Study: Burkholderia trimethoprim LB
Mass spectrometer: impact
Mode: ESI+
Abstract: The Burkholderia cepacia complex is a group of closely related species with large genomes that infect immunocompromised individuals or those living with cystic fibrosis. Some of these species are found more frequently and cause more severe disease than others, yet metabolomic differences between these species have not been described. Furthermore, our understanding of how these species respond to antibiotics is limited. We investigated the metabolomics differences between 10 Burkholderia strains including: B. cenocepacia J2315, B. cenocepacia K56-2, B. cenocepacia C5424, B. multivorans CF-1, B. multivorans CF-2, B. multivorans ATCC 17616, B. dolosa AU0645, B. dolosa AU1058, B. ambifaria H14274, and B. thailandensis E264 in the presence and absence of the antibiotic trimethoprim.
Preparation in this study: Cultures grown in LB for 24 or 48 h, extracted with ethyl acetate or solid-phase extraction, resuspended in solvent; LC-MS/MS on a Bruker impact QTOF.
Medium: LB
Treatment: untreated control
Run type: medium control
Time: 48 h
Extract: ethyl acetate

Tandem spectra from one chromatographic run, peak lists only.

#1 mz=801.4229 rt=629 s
pic 70.0651 / 16
pic 183.1483 / 18
pic 211.1440 / 5
pic 229.1545 / 100
pic 230.1577 / 10
pic 250.0608 / 5
pic 268.0721 / 5
pic 335.1508 / 42
pic 336.1519 / 7
pic 363.1452 / 25
pic 364.1482 / 5
pic 439.2923 / 17
pic 440.2936 / 4
pic 460.2008 / 3
pic 573.2791 / 15
pic 574.2825 / 5
pic 801.4272 / 17

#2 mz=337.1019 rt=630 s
pic 131.0009 / 23
pic 151.0073 / 15
pic 169.0177 / 5
pic 244.9942 / 20
pic 263.0057 / 11
pic 337.1049 / 100

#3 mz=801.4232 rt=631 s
pic 70.0649 / 13
pic 183.1485 / 15
pic 211.1425 / 10
pic 229.1548 / 100
pic 230.1576 / 13
pic 268.0733 / 5
pic 335.1497 / 46
pic 336.1527 / 11
pic 363.1453 / 24
pic 364.1472 / 7
pic 439.2899 / 18
pic 573.2794 / 19
pic 574.2850 / 6
pic 801.4229 / 16

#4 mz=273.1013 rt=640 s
pic 139.0329 / 15
pic 150.0551 / 100
pic 167.0605 / 61
pic 168.0642 / 9
pic 185.0707 / 27
pic 190.0855 / 5
pic 273.1019 / 49

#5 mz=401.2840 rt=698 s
pic 119.0485 / 3
pic 296.2955 / 19
pic 297.3002 / 7
pic 401.2878 / 100

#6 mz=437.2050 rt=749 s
pic 167.9964 / 10
pic 177.0018 / 10
pic 186.0070 / 14
pic 195.0127 / 24
pic 204.9801 / 22
pic 217.0525 / 15
pic 222.9904 / 16
pic 235.0637 / 15
pic 251.0750 / 9
pic 253.0746 / 9
pic 261.0428 / 37
pic 270.1009 / 11
pic 279.0537 / 31
pic 279.1059 / 24
pic 297.0648 / 26
pic 298.1322 / 36
pic 307.1373 / 77
pic 437.2076 / 100

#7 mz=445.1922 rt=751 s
pic 105.0334 / 42
pic 149.0233 / 35
pic 193.9768 / 16
pic 193.9923 / 20
pic 220.9541 / 14
pic 222.0257 / 15
pic 250.0559 / 40
pic 251.0567 / 15
pic 259.0638 / 13
pic 260.0620 / 17
pic 264.0189 / 16
pic 278.0876 / 65
pic 279.0889 / 15
pic 288.0922 / 21
pic 306.1196 / 100
pic 307.1188 / 24
pic 316.1248 / 30
pic 324.9816 / 14

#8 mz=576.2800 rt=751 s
pic 149.0230 / 4
pic 195.0123 / 3
pic 214.0385 / 4
pic 223.0441 / 5
pic 242.0697 / 4
pic 251.0755 / 8
pic 261.0428 / 3
pic 279.1070 / 5
pic 301.1410 / 100
pic 302.1448 / 10
pic 307.1385 / 6
pic 437.2083 / 39
pic 437.7103 / 21
pic 438.2110 / 6
pic 539.1962 / 3

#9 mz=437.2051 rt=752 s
pic 167.9973 / 11
pic 177.0020 / 11
pic 186.0077 / 13
pic 195.0128 / 19
pic 204.9812 / 20
pic 217.0537 / 14
pic 222.9915 / 15
pic 235.0641 / 15
pic 251.0757 / 10
pic 253.0754 / 10
pic 261.0437 / 41
pic 270.1016 / 11
pic 279.0543 / 31
pic 279.1068 / 23
pic 297.0650 / 22
pic 298.1328 / 44
pic 307.1385 / 79
pic 437.2088 / 100

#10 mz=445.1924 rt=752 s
pic 105.0337 / 36
pic 149.0237 / 36
pic 193.9935 / 19
pic 202.9987 / 13
pic 222.0257 / 13
pic 250.0556 / 55
pic 251.0563 / 14
pic 259.0632 / 19
pic 260.0621 / 17
pic 264.0191 / 17
pic 278.0886 / 69
pic 279.0882 / 17
pic 287.0947 / 14
pic 288.0948 / 22
pic 306.1200 / 100
pic 307.1207 / 36
pic 315.1285 / 13
pic 316.1255 / 27

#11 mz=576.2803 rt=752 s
pic 149.0235 / 4
pic 195.0128 / 3
pic 214.0388 / 3
pic 223.0444 / 6
pic 242.0705 / 5
pic 251.0758 / 8
pic 261.0441 / 3
pic 279.1074 / 6
pic 301.1415 / 100
pic 302.1448 / 10
pic 307.1385 / 6
pic 437.2090 / 41
pic 437.7108 / 23
pic 438.2123 / 7
pic 539.1964 / 3

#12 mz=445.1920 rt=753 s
pic 105.0333 / 40
pic 149.0234 / 33
pic 193.9770 / 10
pic 193.9947 / 12
pic 202.9999 / 13
pic 220.9538 / 11
pic 222.0255 / 13
pic 250.0569 / 42
pic 259.0633 / 11
pic 260.0630 / 12
pic 264.0195 / 18
pic 278.0883 / 64
pic 279.0884 / 16
pic 288.0930 / 22
pic 306.1200 / 100
pic 307.1194 / 26
pic 316.1249 / 26
pic 323.9815 / 10

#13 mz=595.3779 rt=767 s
pic 319.2233 / 7
pic 337.0249 / 4
pic 541.1716 / 4
pic 595.3803 / 100

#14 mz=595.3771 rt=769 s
pic 319.2233 / 5
pic 541.1721 / 4
pic 595.3810 / 100

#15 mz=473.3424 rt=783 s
pic 112.0280 / 6
pic 131.0012 / 7
pic 267.1631 / 4
pic 322.2260 / 18
pic 322.7282 / 9
pic 473.3445 / 100

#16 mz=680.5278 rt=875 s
pic 231.1418 / 16
pic 350.2565 / 74
pic 350.7587 / 32
pic 351.2599 / 7
pic 353.2652 / 100
pic 354.2685 / 15
pic 387.2410 / 4
pic 515.3945 / 43
pic 515.8960 / 28
pic 516.3979 / 9
pic 516.8968 / 3

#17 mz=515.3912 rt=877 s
pic 85.1001 / 4
pic 95.0845 / 5
pic 112.0272 / 27
pic 131.0006 / 11
pic 223.0480 / 21
pic 231.1422 / 38
pic 240.1478 / 5
pic 295.1929 / 15
pic 313.2029 / 13
pic 313.2736 / 4
pic 331.2152 / 7
pic 350.2568 / 100
pic 350.7581 / 40
pic 351.2596 / 12
pic 387.2406 / 16
pic 388.2443 / 3
pic 405.2501 / 3
pic 515.3942 / 35

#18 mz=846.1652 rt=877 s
pic 350.2571 / 100
pic 350.7590 / 43
pic 351.2600 / 11
pic 515.3951 / 39
pic 515.8971 / 24
pic 516.3983 / 9

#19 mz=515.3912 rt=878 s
pic 85.1004 / 6
pic 95.0845 / 5
pic 112.0274 / 28
pic 121.0331 / 3
pic 131.0006 / 13
pic 223.0484 / 22
pic 231.1423 / 35
pic 240.1479 / 6
pic 295.1939 / 18
pic 313.2045 / 14
pic 331.2154 / 7
pic 350.2568 / 100
pic 350.7588 / 38
pic 351.2608 / 10
pic 387.2411 / 17
pic 388.2451 / 4
pic 405.2539 / 4
pic 515.3952 / 36

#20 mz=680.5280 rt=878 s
pic 231.1425 / 17
pic 350.2576 / 96
pic 350.7593 / 42
pic 351.2610 / 12
pic 353.2656 / 100
pic 354.2693 / 17
pic 387.2417 / 4
pic 515.3951 / 41
pic 515.8969 / 27
pic 516.3992 / 10

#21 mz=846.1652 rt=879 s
pic 350.2576 / 100
pic 350.7593 / 43
pic 351.2604 / 11
pic 515.3958 / 36
pic 515.8971 / 23
pic 516.3983 / 8

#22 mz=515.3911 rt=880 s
pic 85.1004 / 4
pic 95.0849 / 5
pic 112.0274 / 26
pic 131.0007 / 12
pic 223.0478 / 20
pic 231.1420 / 39
pic 240.1482 / 5
pic 295.1933 / 17
pic 296.1971 / 3
pic 313.2043 / 12
pic 313.2718 / 4
pic 331.2151 / 7
pic 350.2571 / 100
pic 350.7588 / 41
pic 351.2602 / 11
pic 387.2414 / 16
pic 388.2455 / 3
pic 515.3950 / 33

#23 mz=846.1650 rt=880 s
pic 350.2570 / 100
pic 350.7590 / 40
pic 351.2602 / 11
pic 515.3950 / 35
pic 515.8972 / 24
pic 516.3987 / 9

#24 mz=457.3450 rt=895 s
pic 81.0692 / 5
pic 95.0855 / 8
pic 109.1008 / 7
pic 123.1163 / 5
pic 131.0010 / 17
pic 457.3504 / 100

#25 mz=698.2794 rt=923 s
pic 159.1163 / 100
pic 160.1195 / 10
pic 174.1402 / 19
pic 204.1501 / 4
pic 393.0859 / 4
pic 433.1162 / 13
pic 551.1939 / 9
pic 607.2584 / 10
pic 608.2661 / 4
pic 622.2804 / 33
pic 623.2836 / 14
pic 635.2894 / 11
pic 698.2845 / 20

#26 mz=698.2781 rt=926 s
pic 159.1158 / 100
pic 160.1189 / 15
pic 174.1389 / 19
pic 175.1421 / 3
pic 189.1265 / 4
pic 393.0855 / 6
pic 433.1170 / 12
pic 434.1201 / 3
pic 551.1939 / 7
pic 607.2552 / 9
pic 622.2817 / 25
pic 623.2828 / 7
pic 635.2881 / 8
pic 698.2837 / 14

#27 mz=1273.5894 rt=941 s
pic 581.2413 / 42
pic 582.2452 / 12
pic 637.3040 / 100
pic 638.3072 / 36
pic 639.3112 / 7
pic 1273.5989 / 56

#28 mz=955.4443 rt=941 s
pic 581.2418 / 30
pic 582.2457 / 10
pic 637.3040 / 100
pic 638.3073 / 39
pic 639.3120 / 7

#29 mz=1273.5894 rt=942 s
pic 581.2438 / 14
pic 582.2480 / 4
pic 637.3067 / 100
pic 638.3100 / 35
pic 639.3132 / 7
pic 1273.6041 / 39

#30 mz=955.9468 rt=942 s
pic 581.2432 / 31
pic 582.2469 / 9
pic 637.3057 / 100
pic 638.3090 / 36
pic 639.3118 / 8

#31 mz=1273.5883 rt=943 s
pic 581.2444 / 18
pic 582.2477 / 6
pic 637.3068 / 100
pic 638.3104 / 41
pic 639.3131 / 8
pic 1273.6041 / 28

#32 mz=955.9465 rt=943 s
pic 581.2443 / 31
pic 582.2474 / 10
pic 637.3064 / 100
pic 638.3101 / 37
pic 639.3129 / 8

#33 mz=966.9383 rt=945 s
pic 525.1793 / 3
pic 581.2423 / 33
pic 582.2459 / 10
pic 637.3051 / 100
pic 638.3098 / 29
pic 639.3146 / 8
pic 654.3354 / 4
pic 659.2872 / 76
pic 660.2914 / 25
pic 661.2930 / 7
pic 966.9459 / 66

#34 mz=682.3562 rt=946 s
pic 147.1158 / 5
pic 337.0253 / 8
pic 393.0876 / 13
pic 525.1818 / 9
pic 581.2408 / 16
pic 582.2459 / 9
pic 637.3060 / 22
pic 638.3068 / 10
pic 639.3132 / 15
pic 682.3626 / 100

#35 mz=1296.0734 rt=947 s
pic 637.3065 / 9
pic 638.3071 / 4
pic 659.2878 / 100
pic 659.7883 / 4
pic 660.2917 / 34
pic 661.2943 / 7
pic 974.4293 / 4
pic 974.9347 / 5
pic 975.4422 / 4
pic 977.4360 / 19
pic 977.9370 / 24
pic 978.4372 / 12
pic 978.9388 / 6
pic 1292.5730 / 8
pic 1293.0776 / 13
pic 1293.5826 / 17
pic 1294.0831 / 11
pic 1296.0846 / 38

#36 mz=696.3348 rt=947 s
pic 147.1158 / 8
pic 239.0461 / 5
pic 337.0241 / 26
pic 393.0874 / 34
pic 394.0919 / 6
pic 469.1199 / 4
pic 525.1824 / 24
pic 526.1862 / 5
pic 581.2437 / 48
pic 582.2480 / 16
pic 637.3057 / 100
pic 638.3087 / 37
pic 639.3132 / 5
pic 659.2881 / 35
pic 660.2904 / 4
pic 665.2820 / 4
pic 665.7889 / 4

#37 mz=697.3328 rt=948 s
pic 147.1161 / 14
pic 239.0448 / 5
pic 337.0230 / 24
pic 393.0868 / 34
pic 469.1175 / 5
pic 525.1797 / 24
pic 526.1879 / 6
pic 581.2430 / 44
pic 582.2460 / 13
pic 637.3047 / 100
pic 638.3102 / 37
pic 639.3114 / 8
pic 656.2811 / 6
pic 659.2870 / 77
pic 660.2903 / 24
pic 665.2834 / 6

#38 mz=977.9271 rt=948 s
pic 637.3058 / 11
pic 638.3097 / 4
pic 659.2867 / 100
pic 660.2900 / 34
pic 661.2959 / 9
pic 974.4252 / 6
pic 974.9287 / 12
pic 975.4336 / 9
pic 975.9389 / 5
pic 977.9356 / 81

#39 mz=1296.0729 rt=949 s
pic 637.3060 / 8
pic 659.2874 / 100
pic 659.7888 / 3
pic 660.2915 / 34
pic 661.2937 / 6
pic 974.9384 / 4
pic 975.4484 / 4
pic 977.4352 / 21
pic 977.9375 / 24
pic 978.4396 / 13
pic 978.9385 / 5
pic 1292.5762 / 7
pic 1293.0807 / 11
pic 1293.5841 / 14
pic 1294.0874 / 9
pic 1296.0854 / 41

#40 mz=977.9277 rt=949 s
pic 637.3062 / 14
pic 638.3091 / 4
pic 659.2868 / 100
pic 660.2911 / 35
pic 661.2916 / 9
pic 974.4274 / 5
pic 974.9317 / 12
pic 975.4329 / 10
pic 975.9456 / 6
pic 977.9360 / 92

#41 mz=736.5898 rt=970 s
pic 245.1580 / 6
pic 378.2892 / 50
pic 378.7911 / 25
pic 379.2928 / 7
pic 381.2975 / 100
pic 382.3008 / 17
pic 557.4421 / 27
pic 557.9439 / 20
pic 558.4453 / 9

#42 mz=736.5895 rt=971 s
pic 245.1577 / 5
pic 378.2889 / 55
pic 378.7912 / 26
pic 379.2921 / 7
pic 381.2971 / 100
pic 382.3006 / 18
pic 557.4425 / 25
pic 557.9438 / 20
pic 558.4459 / 7

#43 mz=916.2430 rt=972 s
pic 378.2889 / 100
pic 378.7908 / 45
pic 379.2922 / 11
pic 557.4427 / 46
pic 557.9444 / 31
pic 558.4457 / 13
pic 558.9478 / 4
pic 736.5958 / 4

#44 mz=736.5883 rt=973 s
pic 245.1585 / 6
pic 378.2887 / 57
pic 378.7908 / 27
pic 379.2920 / 8
pic 381.2974 / 100
pic 382.3009 / 17
pic 557.4427 / 29
pic 557.9445 / 20
pic 558.4457 / 9

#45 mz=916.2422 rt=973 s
pic 378.2888 / 100
pic 378.7909 / 48
pic 379.2917 / 12
pic 557.4420 / 48
pic 557.9439 / 36
pic 558.4461 / 14
pic 558.9471 / 4
pic 736.5983 / 3
pic 737.0986 / 4

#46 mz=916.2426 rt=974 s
pic 378.2885 / 100
pic 378.7903 / 46
pic 379.2917 / 12
pic 557.4418 / 49
pic 557.9438 / 35
pic 558.4455 / 13
pic 558.9459 / 4
pic 736.5961 / 4
pic 737.0975 / 3

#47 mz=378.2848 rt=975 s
pic 81.0683 / 4
pic 85.1003 / 6
pic 95.0842 / 6
pic 112.0270 / 13
pic 131.0007 / 35
pic 149.0110 / 8
pic 223.0485 / 9
pic 245.1572 / 9
pic 267.2669 / 7
pic 323.2242 / 25
pic 324.2274 / 5
pic 341.2351 / 20
pic 341.3020 / 9
pic 342.3092 / 5
pic 359.2463 / 13
pic 378.2873 / 100

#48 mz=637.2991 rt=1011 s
pic 83.0488 / 3
pic 147.1163 / 20
pic 148.1206 / 3
pic 163.0155 / 4
pic 260.9936 / 9
pic 307.1094 / 4
pic 337.0238 / 33
pic 338.0258 / 3
pic 363.1734 / 3
pic 393.0875 / 39
pic 394.0904 / 7
pic 449.1494 / 5
pic 637.3065 / 100

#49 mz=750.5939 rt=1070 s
pic 301.1415 / 13
pic 413.2668 / 100
pic 414.2706 / 25

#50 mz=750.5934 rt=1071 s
pic 189.0154 / 3
pic 301.1408 / 11
pic 413.2662 / 100
pic 414.2694 / 26

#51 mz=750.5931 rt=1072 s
pic 301.1400 / 16
pic 302.1419 / 4
pic 413.2654 / 100
pic 414.2692 / 29

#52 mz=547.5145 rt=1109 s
pic 210.1838 / 100
pic 211.1871 / 13
pic 227.2110 / 14
pic 547.5169 / 21

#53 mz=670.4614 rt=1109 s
pic 111.0432 / 4
pic 119.0844 / 100
pic 120.0880 / 10
pic 129.0533 / 7
pic 135.0791 / 7
pic 430.0877 / 5
pic 625.4081 / 13
pic 626.4129 / 5
pic 670.4633 / 22

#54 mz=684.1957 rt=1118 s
pic 73.0461 / 100
pic 147.0647 / 55
pic 149.0444 / 49
pic 207.0318 / 37
pic 221.0834 / 78
pic 225.0425 / 39
pic 239.0945 / 40
pic 266.9986 / 25
pic 281.0511 / 27
pic 285.0089 / 26
pic 299.0613 / 24
pic 341.0181 / 73
pic 342.0186 / 20
pic 355.0703 / 39
pic 359.0290 / 64
pic 429.0890 / 44
pic 430.0903 / 22
pic 684.2028 / 95

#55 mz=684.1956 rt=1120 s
pic 73.0461 / 100
pic 147.0648 / 50
pic 149.0448 / 46
pic 207.0319 / 35
pic 221.0835 / 63
pic 225.0421 / 32
pic 239.0943 / 26
pic 266.9989 / 26
pic 281.0515 / 24
pic 285.0089 / 25
pic 299.0609 / 23
pic 341.0179 / 55
pic 355.0703 / 35
pic 359.0275 / 53
pic 360.0285 / 18
pic 429.0895 / 38
pic 430.0889 / 16
pic 684.2009 / 95

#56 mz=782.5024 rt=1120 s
pic 217.1580 / 14
pic 219.1741 / 100
pic 220.1772 / 17
pic 260.1647 / 29
pic 261.1669 / 5
pic 303.1695 / 11
pic 346.1775 / 13
pic 782.5107 / 24

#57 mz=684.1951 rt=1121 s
pic 73.0460 / 100
pic 147.0648 / 53
pic 149.0443 / 47
pic 207.0317 / 38
pic 221.0837 / 62
pic 225.0423 / 36
pic 239.0938 / 36
pic 266.9986 / 31
pic 281.0511 / 29
pic 285.0091 / 26
pic 299.0615 / 22
pic 341.0170 / 72
pic 342.0187 / 19
pic 355.0700 / 32
pic 359.0284 / 54
pic 360.0283 / 17
pic 429.0879 / 41
pic 684.2016 / 96

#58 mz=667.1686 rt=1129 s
pic 73.0461 / 89
pic 147.0648 / 37
pic 149.0440 / 32
pic 207.0323 / 24
pic 221.0846 / 46
pic 225.0426 / 24
pic 239.0948 / 20
pic 266.9995 / 19
pic 281.0507 / 16
pic 285.0101 / 18
pic 299.0631 / 16
pic 341.0179 / 45
pic 342.0190 / 13
pic 355.0695 / 47
pic 359.0292 / 45
pic 429.0885 / 100
pic 430.0889 / 42
pic 431.0859 / 23

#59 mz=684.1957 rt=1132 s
pic 73.0464 / 56
pic 147.0652 / 42
pic 149.0446 / 29
pic 207.0320 / 25
pic 221.0845 / 51
pic 225.0425 / 26
pic 239.0953 / 23
pic 266.9996 / 21
pic 281.0512 / 18
pic 285.0110 / 20
pic 299.0621 / 16
pic 341.0181 / 55
pic 355.0702 / 37
pic 359.0284 / 46
pic 360.0291 / 16
pic 429.0892 / 48
pic 430.0892 / 19
pic 684.2032 / 100

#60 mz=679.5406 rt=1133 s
pic 73.0467 / 12
pic 147.0655 / 6
pic 149.0440 / 6
pic 207.0322 / 6
pic 221.0847 / 13
pic 225.0415 / 7
pic 239.0951 / 8
pic 266.9999 / 5
pic 281.0509 / 5
pic 285.0122 / 6
pic 341.0177 / 13
pic 355.0703 / 7
pic 359.0290 / 11
pic 429.0892 / 13
pic 679.5480 / 100

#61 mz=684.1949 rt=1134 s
pic 73.0462 / 71
pic 147.0657 / 45
pic 149.0443 / 35
pic 207.0325 / 30
pic 221.0841 / 57
pic 225.0425 / 31
pic 239.0947 / 26
pic 266.9984 / 20
pic 281.0513 / 23
pic 285.0097 / 22
pic 299.0618 / 19
pic 341.0181 / 63
pic 342.0183 / 19
pic 355.0702 / 36
pic 359.0284 / 51
pic 429.0892 / 54
pic 430.0883 / 19
pic 684.2024 / 100

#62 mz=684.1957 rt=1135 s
pic 73.0461 / 100
pic 147.0649 / 62
pic 149.0442 / 45
pic 207.0316 / 39
pic 221.0840 / 72
pic 225.0424 / 45
pic 239.0950 / 35
pic 266.9987 / 35
pic 281.0511 / 34
pic 285.0096 / 26
pic 299.0616 / 22
pic 341.0174 / 77
pic 342.0176 / 21
pic 355.0695 / 42
pic 359.0283 / 63
pic 360.0289 / 22
pic 429.0885 / 44
pic 684.2023 / 90

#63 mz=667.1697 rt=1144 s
pic 73.0464 / 50
pic 147.0653 / 27
pic 149.0446 / 24
pic 207.0322 / 13
pic 221.0842 / 27
pic 225.0437 / 15
pic 239.0951 / 17
pic 267.0000 / 12
pic 281.0510 / 14
pic 285.0096 / 12
pic 299.0614 / 11
pic 341.0178 / 30
pic 355.0700 / 35
pic 356.0712 / 13
pic 359.0291 / 29
pic 429.0887 / 100
pic 430.0899 / 40
pic 431.0877 / 19

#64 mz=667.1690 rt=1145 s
pic 73.0462 / 45
pic 147.0653 / 21
pic 149.0446 / 25
pic 207.0331 / 12
pic 221.0844 / 27
pic 225.0427 / 16
pic 239.0963 / 17
pic 266.9998 / 13
pic 281.0508 / 13
pic 285.0103 / 12
pic 299.0618 / 9
pic 341.0178 / 33
pic 355.0693 / 40
pic 356.0712 / 12
pic 359.0288 / 31
pic 429.0889 / 100
pic 430.0899 / 38
pic 431.0878 / 17

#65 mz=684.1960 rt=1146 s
pic 73.0462 / 79
pic 147.0650 / 53
pic 149.0448 / 35
pic 207.0323 / 31
pic 221.0842 / 62
pic 225.0424 / 32
pic 239.0944 / 25
pic 266.9987 / 23
pic 281.0506 / 26
pic 285.0100 / 23
pic 299.0616 / 16
pic 341.0179 / 63
pic 342.0181 / 20
pic 355.0701 / 40
pic 359.0286 / 52
pic 429.0888 / 58
pic 430.0892 / 21
pic 684.2025 / 100

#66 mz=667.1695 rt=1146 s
pic 73.0463 / 48
pic 147.0651 / 27
pic 149.0442 / 20
pic 207.0320 / 16
pic 221.0839 / 28
pic 225.0431 / 17
pic 239.0950 / 18
pic 266.9999 / 13
pic 281.0515 / 13
pic 285.0093 / 10
pic 341.0178 / 36
pic 355.0702 / 42
pic 356.0706 / 10
pic 359.0294 / 30
pic 360.0297 / 10
pic 429.0887 / 100
pic 430.0891 / 39
pic 431.0880 / 23

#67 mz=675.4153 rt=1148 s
pic 184.0719 / 3
pic 675.4234 / 100

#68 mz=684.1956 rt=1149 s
pic 73.0462 / 78
pic 147.0648 / 48
pic 149.0443 / 37
pic 207.0321 / 28
pic 221.0840 / 59
pic 225.0425 / 34
pic 239.0948 / 28
pic 266.9987 / 28
pic 281.0514 / 26
pic 285.0092 / 23
pic 299.0620 / 19
pic 341.0178 / 66
pic 342.0183 / 18
pic 355.0702 / 42
pic 359.0288 / 52
pic 429.0891 / 56
pic 430.0898 / 16
pic 684.2021 / 100

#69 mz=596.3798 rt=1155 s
pic 111.0430 / 4
pic 129.0538 / 6
pic 251.0458 / 4
pic 327.0781 / 35
pic 328.0806 / 5
pic 383.1400 / 92
pic 384.1446 / 23
pic 439.2028 / 100
pic 440.2065 / 28
pic 495.2638 / 16
pic 496.2667 / 4
pic 551.3262 / 90
pic 552.3303 / 30
pic 553.3316 / 5
pic 596.3841 / 57

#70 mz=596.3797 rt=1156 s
pic 129.0539 / 6
pic 251.0465 / 3
pic 327.0781 / 35
pic 328.0817 / 6
pic 383.1402 / 86
pic 384.1444 / 19
pic 439.2031 / 100
pic 440.2056 / 25
pic 441.2107 / 3
pic 495.2673 / 12
pic 496.2699 / 4
pic 551.3278 / 79
pic 552.3308 / 27
pic 553.3343 / 4
pic 596.3854 / 50

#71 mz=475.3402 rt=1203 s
pic 136.9535 / 21
pic 150.9691 / 28
pic 152.9481 / 14
pic 166.9637 / 14
pic 168.9420 / 5
pic 193.0160 / 100
pic 194.0168 / 14
pic 195.0137 / 8
pic 209.0104 / 24
pic 211.0264 / 17
pic 227.0209 / 11
pic 249.0787 / 31
pic 250.0822 / 9
pic 265.0734 / 10
pic 267.0891 / 16
pic 283.0840 / 14
pic 305.1414 / 7
pic 475.3440 / 69

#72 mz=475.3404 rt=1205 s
pic 136.9540 / 18
pic 150.9694 / 26
pic 152.9480 / 14
pic 166.9633 / 17
pic 168.9431 / 8
pic 193.0162 / 100
pic 194.0162 / 16
pic 209.0116 / 25
pic 211.0277 / 20
pic 227.0224 / 11
pic 249.0790 / 32
pic 250.0808 / 8
pic 251.0936 / 7
pic 265.0737 / 16
pic 267.0891 / 18
pic 283.0854 / 15
pic 305.1402 / 9
pic 475.3442 / 86

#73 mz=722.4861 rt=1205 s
pic 91.0536 / 4
pic 111.0432 / 3
pic 119.0847 / 100
pic 120.0881 / 5
pic 129.0539 / 6
pic 135.0797 / 6
pic 681.4713 / 13
pic 722.4844 / 4

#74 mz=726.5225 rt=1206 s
pic 91.0534 / 3
pic 111.0430 / 5
pic 119.0846 / 100
pic 120.0880 / 10
pic 129.0536 / 6
pic 135.0795 / 5
pic 681.4697 / 7
pic 726.5267 / 19
